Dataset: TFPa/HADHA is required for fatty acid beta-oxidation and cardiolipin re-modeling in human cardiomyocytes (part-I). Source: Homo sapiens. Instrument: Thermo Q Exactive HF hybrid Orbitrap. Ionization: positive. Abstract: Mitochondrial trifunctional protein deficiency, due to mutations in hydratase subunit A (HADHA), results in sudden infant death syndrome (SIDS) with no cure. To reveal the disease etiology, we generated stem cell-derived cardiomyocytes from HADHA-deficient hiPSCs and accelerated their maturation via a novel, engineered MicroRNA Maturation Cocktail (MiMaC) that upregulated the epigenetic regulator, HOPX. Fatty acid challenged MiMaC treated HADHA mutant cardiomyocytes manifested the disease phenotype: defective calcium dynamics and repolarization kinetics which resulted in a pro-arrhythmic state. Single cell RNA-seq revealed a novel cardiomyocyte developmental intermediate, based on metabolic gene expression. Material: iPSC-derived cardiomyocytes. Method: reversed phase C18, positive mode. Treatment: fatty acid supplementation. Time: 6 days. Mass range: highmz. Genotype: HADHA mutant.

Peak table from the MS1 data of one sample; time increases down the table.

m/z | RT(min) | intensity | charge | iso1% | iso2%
1944.436 | 5.97 | 1.6e5 | - | - | -
1942.945 | 5.97 | 1.4e5 | - | - | -
1548.647 | 5.97 | 1.3e5 | 1 | 127 | -
1575.643 | 5.97 | 8.4e4 | - | - | -
1524.416 | 5.97 | 6.5e4 | - | - | -
1547.145 | 5.97 | 3.0e5 | - | - | -
1535.108 | 5.97 | 2.0e5 | - | - | -
1931.948 | 5.97 | 1.6e5 | - | - | -
1559.645 | 5.97 | 1.5e5 | 1 | 82 | -
1939.421 | 5.97 | 1.4e5 | 1 | 118 | -
1488.116 | 5.97 | 1.4e5 | 1 | 103 | -
1563.660 | 5.97 | 1.4e5 | 1 | 88 | -
1525.639 | 5.97 | 1.3e5 | 1 | 101 | -
1952.431 | 5.97 | 1.3e5 | - | - | -
1571.650 | 5.97 | 1.2e5 | - | - | -
1980.427 | 5.97 | 9.1e4 | - | - | -
1604.149 | 5.98 | 1.5e5 | - | - | -
1611.135 | 5.98 | 1.4e5 | - | - | -
1956.460 | 5.98 | 1.3e5 | - | - | -
1553.645 | 5.98 | 8.5e4 | - | - | -
1487.108 | 5.98 | 8.1e4 | - | - | -
1947.966 | 5.99 | 1.4e5 | 1 | 127 | -
1561.136 | 5.99 | 2.7e5 | - | - | -
1555.669 | 5.99 | 2.5e5 | 2 | 147 | -
1943.949 | 5.99 | 2.3e5 | 1 | 68 | -
1960.469 | 5.99 | 2.1e5 | 1 | 115 | -
1572.674 | 5.99 | 2.1e5 | 1 | 64 | -
1969.966 | 5.99 | 2.0e5 | 1 | 91 | -
1958.467 | 5.99 | 1.8e5 | - | - | -
1965.957 | 5.99 | 1.8e5 | - | - | -
1945.458 | 5.99 | 1.7e5 | - | - | -
1550.650 | 5.99 | 1.6e5 | - | - | -
1936.959 | 5.99 | 1.5e5 | - | - | -
1576.681 | 5.99 | 1.5e5 | 1 | 107 | -
1565.667 | 5.99 | 1.3e5 | 1 | 141 | -
1947.452 | 5.99 | 1.2e5 | 1 | 106 | -
1542.651 | 5.99 | 1.2e5 | - | - | -
1940.450 | 5.99 | 1.2e5 | - | - | -
1618.661 | 5.99 | 1.2e5 | - | - | -
1942.462 | 5.99 | 1.1e5 | - | - | -
1220.378 | 5.99 | 1.1e5 | 1 | 89 | -
1539.648 | 5.99 | 9.7e4 | - | - | -
1225.852 | 5.99 | 7.2e4 | 1 | 66 | -
1624.140 | 5.99 | 6.1e4 | - | - | -
1568.679 | 6.00 | 4.3e5 | 1 | 82 | -
1585.697 | 6.00 | 3.4e5 | 1 | 82 | -
1592.685 | 6.00 | 2.9e5 | - | - | -
1520.186 | 6.00 | 2.9e5 | - | - | -
1959.962 | 6.00 | 2.6e5 | 1 | 80 | -
1574.707 | 6.00 | 2.6e5 | 1 | 97 | -
1614.689 | 6.00 | 2.4e5 | - | - | -
1534.212 | 6.00 | 2.3e5 | - | - | -
1657.169 | 6.00 | 1.9e5 | - | - | -
1969.482 | 6.00 | 1.9e5 | 1 | 97 | -
1595.237 | 6.00 | 1.8e5 | - | - | -
1203.421 | 6.00 | 1.5e5 | - | - | -
1230.880 | 6.00 | 1.2e5 | 1 | 81 | -
1659.168 | 6.00 | 1.1e5 | - | - | -
1203.927 | 6.00 | 9.9e4 | - | - | -
1536.220 | 6.00 | 8.9e4 | - | - | -
1610.741 | 6.01 | 2.7e5 | - | - | -
1219.879 | 6.01 | 2.2e5 | - | - | -
1215.927 | 6.01 | 1.8e5 | 2 | 154 | -
1597.243 | 6.01 | 1.7e5 | - | - | -
1233.385 | 6.01 | 1.6e5 | 2 | 170 | -
1638.691 | 6.01 | 1.2e5 | - | - | -
1622.662 | 6.01 | 1.0e5 | - | - | -
1623.696 | 6.01 | 8.2e4 | - | - | -
1208.400 | 6.01 | 8.0e4 | 2 | 180 | -
1219.381 | 6.01 | 8.0e4 | - | - | -
1992.010 | 6.02 | 4.0e5 | 2 | 175 | -
1624.683 | 6.02 | 1.8e5 | 1 | 115 | 97
1597.727 | 6.02 | 1.3e5 | - | - | -
1632.680 | 6.02 | 1.1e5 | - | - | -
1238.859 | 6.02 | 1.1e5 | - | - | -
1558.689 | 6.02 | 1.1e5 | 1 | 130 | -
1247.385 | 6.02 | 7.6e4 | - | - | -
1627.692 | 6.03 | 2.9e5 | 1 | 89 | 65
1638.174 | 6.03 | 1.5e5 | - | - | -
1201.390 | 6.03 | 1.5e5 | 2 | 129 | -
1650.156 | 6.03 | 1.4e5 | 1 | 106 | -
1609.736 | 6.03 | 1.2e5 | - | - | -
1666.189 | 6.03 | 1.1e5 | - | - | -
1982.029 | 6.03 | 3.7e5 | 2 | 123 | -
1962.984 | 6.03 | 3.7e5 | 1 | 107 | 86
1962.481 | 6.03 | 3.4e5 | - | - | -
1631.184 | 6.03 | 3.4e5 | - | - | -
1576.916 | 6.03 | 2.0e5 | - | - | -
1209.884 | 6.03 | 2.0e5 | - | - | -
1946.966 | 6.03 | 1.7e5 | - | - | -
1654.177 | 6.03 | 1.6e5 | 1 | 113 | -
1660.158 | 6.03 | 1.3e5 | 1 | 78 | -
1251.830 | 6.03 | 1.2e5 | 1 | 54 | -
1999.491 | 6.03 | 1.1e5 | - | - | -
1663.182 | 6.03 | 9.3e4 | - | - | -
1231.378 | 6.03 | 8.6e4 | - | - | -
1240.361 | 6.03 | 8.1e4 | - | - | -
1217.414 | 6.04 | 3.7e5 | 2 | 128 | -
1555.196 | 6.04 | 3.6e5 | - | - | -
1997.002 | 6.04 | 3.5e5 | - | - | -
1987.475 | 6.04 | 3.4e5 | 1 | 109 | -
1994.999 | 6.04 | 3.3e5 | - | - | -
1995.482 | 6.04 | 3.1e5 | - | - | -
1964.484 | 6.04 | 3.0e5 | - | - | -
1972.493 | 6.04 | 2.9e5 | 2 | 122 | -
1988.979 | 6.04 | 2.9e5 | - | - | -
1578.474 | 6.04 | 2.8e5 | - | - | -
1997.501 | 6.04 | 2.8e5 | - | - | -
1991.471 | 6.04 | 2.7e5 | - | - | -
1990.989 | 6.04 | 2.7e5 | - | - | -
1616.703 | 6.04 | 2.6e5 | 1 | 90 | -
1641.190 | 6.04 | 2.6e5 | 1 | 53 | -
1998.994 | 6.04 | 2.5e5 | - | - | -
1980.997 | 6.04 | 2.4e5 | - | - | -
1953.459 | 6.04 | 1.7e5 | 2 | 128 | -
1210.381 | 6.04 | 1.4e5 | - | - | -
1620.680 | 6.04 | 1.4e5 | 1 | 102 | -
1622.156 | 6.04 | 1.1e5 | - | - | -
1243.370 | 6.04 | 1.1e5 | - | - | -
1976.992 | 6.05 | 4.2e5 | 1 | 91 | 82
1965.948 | 6.05 | 4.1e5 | - | - | -
1630.268 | 6.05 | 3.7e5 | - | - | -
1581.675 | 6.05 | 3.5e5 | 1 | 57 | -
1967.973 | 6.05 | 3.4e5 | - | - | -
1977.483 | 6.05 | 3.3e5 | - | - | -
1605.668 | 6.05 | 2.8e5 | 1 | 75 | 70
1617.185 | 6.05 | 2.7e5 | 1 | 60 | -
1578.679 | 6.05 | 2.3e5 | 1 | 115 | -
1577.540 | 6.05 | 1.9e5 | - | - | -
1618.656 | 6.05 | 1.7e5 | - | - | -
1560.658 | 6.05 | 1.5e5 | - | - | -
1283.855 | 6.05 | 1.4e5 | 1 | 64 | -
1244.378 | 6.05 | 1.4e5 | - | - | -
1577.619 | 6.05 | 1.2e5 | - | - | -
1620.142 | 6.05 | 1.1e5 | - | - | -
1979.447 | 6.07 | 3.4e5 | 1 | 77 | 51
1652.261 | 6.07 | 3.0e5 | 1 | 104 | 54
1976.443 | 6.07 | 2.6e5 | - | - | -
1986.940 | 6.07 | 1.9e5 | - | - | -
1640.177 | 6.07 | 8.2e4 | - | - | -
1969.426 | 6.08 | 3.8e5 | 1 | 110 | 85
1967.432 | 6.08 | 3.6e5 | - | - | -
1959.425 | 6.08 | 3.1e5 | 1 | 116 | -
1510.118 | 6.08 | 3.0e5 | 1 | 107 | -
1967.927 | 6.08 | 3.0e5 | 1 | 115 | -
1965.453 | 6.08 | 3.0e5 | 1 | 108 | -
1536.134 | 6.08 | 2.9e5 | 1 | 98 | -
1613.265 | 6.08 | 2.4e5 | - | - | -
1991.935 | 6.08 | 1.9e5 | - | - | -
1540.360 | 6.08 | 1.9e5 | 1 | 93 | -
1558.412 | 6.08 | 1.7e5 | - | - | -
1504.165 | 6.08 | 1.7e5 | 1 | 77 | 51
1583.627 | 6.08 | 1.5e5 | - | - | -
1631.263 | 6.08 | 1.5e5 | - | - | -
1596.645 | 6.08 | 1.4e5 | - | - | -
1631.162 | 6.08 | 7.6e4 | - | - | -
1584.647 | 6.08 | 3.6e5 | 1 | 66 | -
1486.123 | 6.08 | 3.2e5 | 1 | 103 | -
1531.149 | 6.08 | 3.0e5 | - | - | -
1980.933 | 6.08 | 2.9e5 | 1 | 85 | -
1634.219 | 6.08 | 2.9e5 | 1 | 63 | -
1946.906 | 6.08 | 2.6e5 | 2 | 156 | -
1973.416 | 6.08 | 2.6e5 | - | - | -
1971.914 | 6.08 | 2.4e5 | 1 | 93 | 81
1551.137 | 6.08 | 2.3e5 | 1 | 91 | -
1575.624 | 6.08 | 2.2e5 | 1 | 79 | 57
1935.902 | 6.08 | 2.2e5 | 2 | 168 | -
1571.129 | 6.08 | 2.2e5 | 2 | 205 | -
1472.104 | 6.08 | 2.0e5 | 1 | 94 | -
1944.919 | 6.08 | 2.0e5 | 2 | 149 | -
1520.096 | 6.08 | 2.0e5 | 1 | 107 | -
1991.425 | 6.08 | 1.7e5 | - | - | -
1994.432 | 6.08 | 1.6e5 | 1 | 80 | -
1586.614 | 6.08 | 1.6e5 | 1 | 82 | -
1939.404 | 6.08 | 1.5e5 | 2 | 118 | -
1925.904 | 6.08 | 1.5e5 | 1 | 84 | 62
1994.932 | 6.08 | 1.5e5 | - | - | -
1636.262 | 6.08 | 1.4e5 | 1 | 96 | 54
1636.131 | 6.08 | 1.3e5 | - | - | -
1561.630 | 6.08 | 1.1e5 | - | - | -
1445.056 | 6.08 | 9.3e4 | - | - | -
1678.271 | 6.08 | 9.0e4 | 1 | 69 | -
1568.625 | 6.08 | 7.0e4 | - | - | -
1638.149 | 6.08 | 6.0e4 | 1 | 123 | -
1959.909 | 6.09 | 3.4e5 | 1 | 125 | 87
1562.615 | 6.09 | 3.4e5 | 1 | 75 | 46
1578.086 | 6.09 | 1.9e5 | - | - | -
1942.412 | 6.09 | 1.3e5 | 1 | 104 | 104
1964.412 | 6.09 | 1.1e5 | - | - | -
1661.230 | 6.09 | 4.6e4 | - | - | -
1573.123 | 6.10 | 1.9e5 | 2 | 124 | -
1632.090 | 6.10 | 7.7e4 | 1 | 89 | 85
1578.600 | 6.10 | 4.8e4 | - | - | -
1546.115 | 6.11 | 3.8e5 | 1 | 81 | -
1530.147 | 6.11 | 3.5e5 | - | - | -
1957.899 | 6.11 | 2.5e5 | - | - | -
1606.075 | 6.11 | 2.4e5 | 1 | 86 | -
1970.901 | 6.11 | 2.1e5 | - | - | -
1549.124 | 6.11 | 1.9e5 | - | - | -
1933.888 | 6.11 | 1.8e5 | 1 | 85 | -
